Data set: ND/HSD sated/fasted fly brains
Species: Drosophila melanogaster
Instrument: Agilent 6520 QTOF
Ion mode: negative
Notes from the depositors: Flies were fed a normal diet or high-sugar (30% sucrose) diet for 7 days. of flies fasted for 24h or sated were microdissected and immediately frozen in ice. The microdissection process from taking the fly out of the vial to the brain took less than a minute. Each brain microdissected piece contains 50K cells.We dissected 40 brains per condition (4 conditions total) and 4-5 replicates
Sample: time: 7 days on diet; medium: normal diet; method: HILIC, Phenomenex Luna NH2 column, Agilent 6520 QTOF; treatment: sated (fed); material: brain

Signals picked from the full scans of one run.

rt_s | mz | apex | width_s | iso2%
761 | 474.048 | 2.9e3 | 10 | -
762 | 150.017 | 3.9e4 | 19 | -
762 | 452.065 | 5.3e3 | 10 | -
762 | 363.015 | 3.5e3 | 14 | -
762 | 428.987 | 3.0e3 | 16 | -
763 | 246.004 | 5.4e3 | 18 | -
763 | 340.106 | 4.9e3 | 21 | -
764 | 255.981 | 7.4e3 | 24 | -
764 | 295.973 | 3.0e3 | 21 | -
766 | 190.009 | 6.0e3 | 22 | -
772 | 176.983 | 1.1e4 | 91 | -
773 | 198.964 | 3.1e3 | 45 | -
779 | 188.939 | 7.4e3 | 45 | -
780 | 254.959 | 3.1e3 | 27 | -
784 | 294.903 | 3.3e3 | 35 | -
789 | 194.939 | 3.4e3 | 81 | -
812 | 195.084 | 8.9e3 | 79 | -
813 | 255.107 | 5.2e3 | 50 | -
817 | 175.043 | 8.4e3 | 174 | -
817 | 178.059 | 4.3e3 | 52 | -
817 | 207.069 | 4.1e3 | 179 | -
819 | 173.104 | 4.3e4 | 82 | -
827 | 174.106 | 4.2e3 | 58 | -
828 | 131.082 | 1.3e4 | 83 | -
842 | 290.087 | 4.0e3 | 16 | -
846 | 179.056 | 3.0e3 | 22 | -
848 | 978.986 | 4.0e3 | 16 | -
855 | 151.026 | 8.4e3 | 18 | -
858 | 964.969 | 5.3e3 | 13 | -
865 | 172.957 | 2.1e4 | 161 | -
865 | 232.924 | 6.7e3 | 139 | -
870 | 195.051 | 9.1e3 | 18 | -
878 | 337.077 | 2.5e4 | 15 | -
890 | 146.101 | 5.9e3 | 60 | -
890 | 185.090 | 3.4e3 | 41 | -
907 | 145.098 | 7.1e4 | 60 | -
909 | 154.947 | 1.3e4 | 156 | -
923 | 136.937 | 3.7e3 | 143 | -
927 | 1040.038 | 1.0e4 | 4 | -
932 | 210.915 | 3.1e3 | 39 | -
941 | 169.986 | 1.8e4 | 14 | 9
941 | 154.012 | 7.6e3 | 16 | -
941 | 362.962 | 2.9e3 | 10 | -
942 | 88.041 | 3.2e3 | 13 | -
943 | 303.023 | 1.7e4 | 10 | 10
943 | 287.050 | 8.1e3 | 11 | -
943 | 340.980 | 4.1e3 | 12 | 21
943 | 378.937 | 3.4e3 | 10 | -
944 | 132.030 | 1.2e5 | 17 | 1
944 | 325.006 | 3.1e3 | 11 | 17
946 | 115.004 | 5.9e3 | 17 | -
950 | 339.020 | 3.9e3 | 14 | -
951 | 317.039 | 1.9e4 | 15 | -
951 | 354.995 | 6.4e3 | 10 | 23
952 | 301.065 | 6.0e3 | 14 | -
954 | 186.000 | 3.6e3 | 17 | -
955 | 146.045 | 3.9e5 | 13 | -
955 | 128.035 | 4.5e4 | 14 | 1
955 | 184.001 | 4.0e4 | 19 | -
955 | 315.081 | 1.7e4 | 11 | -
955 | 102.056 | 4.0e3 | 13 | -
956 | 331.054 | 5.6e4 | 11 | 10
956 | 369.010 | 1.8e4 | 13 | 17
956 | 168.027 | 1.1e4 | 18 | -
956 | 540.052 | 1.1e4 | 10 | -
956 | 353.036 | 9.9e3 | 12 | -
956 | 554.019 | 3.6e3 | 11 | 23
958 | 406.965 | 8.2e3 | 14 | 25
958 | 390.991 | 6.8e3 | 14 | -
958 | 662.100 | 6.1e3 | 11 | -
958 | 317.944 | 3.8e3 | 24 | -
958 | 239.967 | 3.8e3 | 24 | -
958 | 148.049 | 3.7e3 | 13 | -
990 | 132.936 | 5.1e3 | 106 | -
990 | 210.915 | 3.3e3 | 126 | -
991 | 236.861 | 4.9e3 | 59 | -
991 | 188.902 | 3.2e3 | 71 | -
991 | 220.887 | 3.2e3 | 57 | -
999 | 277.086 | 9.2e3 | 15 | 10
999 | 344.040 | 3.2e3 | 16 | -
1008 | 1040.038 | 1.2e4 | 4 | -
1008 | 119.036 | 7.5e3 | 4 | -
1008 | 806.986 | 4.1e3 | 4 | -
1016 | 217.083 | 4.8e3 | 12 | -
1026 | 274.104 | 2.0e4 | 11 | -
1026 | 312.060 | 5.4e3 | 11 | -
1057 | 1040.039 | 7.5e3 | 4 | -
1057 | 705.990 | 3.3e3 | 4 | -
1072 | 239.017 | 3.4e4 | 16 | 10
1072 | 276.972 | 7.8e3 | 15 | 19
1072 | 120.013 | 7.3e3 | 15 | -
1073 | 260.998 | 3.3e3 | 15 | -
1074 | 151.985 | 3.6e3 | 15 | -
1079 | 1040.037 | 1.1e4 | 4 | -
1079 | 982.016 | 9.9e3 | 4 | -
1079 | 119.035 | 6.7e3 | 13 | -
1080 | 172.958 | 3.3e4 | 88 | -
1081 | 154.947 | 2.3e4 | 84 | -
1081 | 173.958 | 4.3e3 | 78 | -
1081 | 174.956 | 3.6e3 | 78 | -
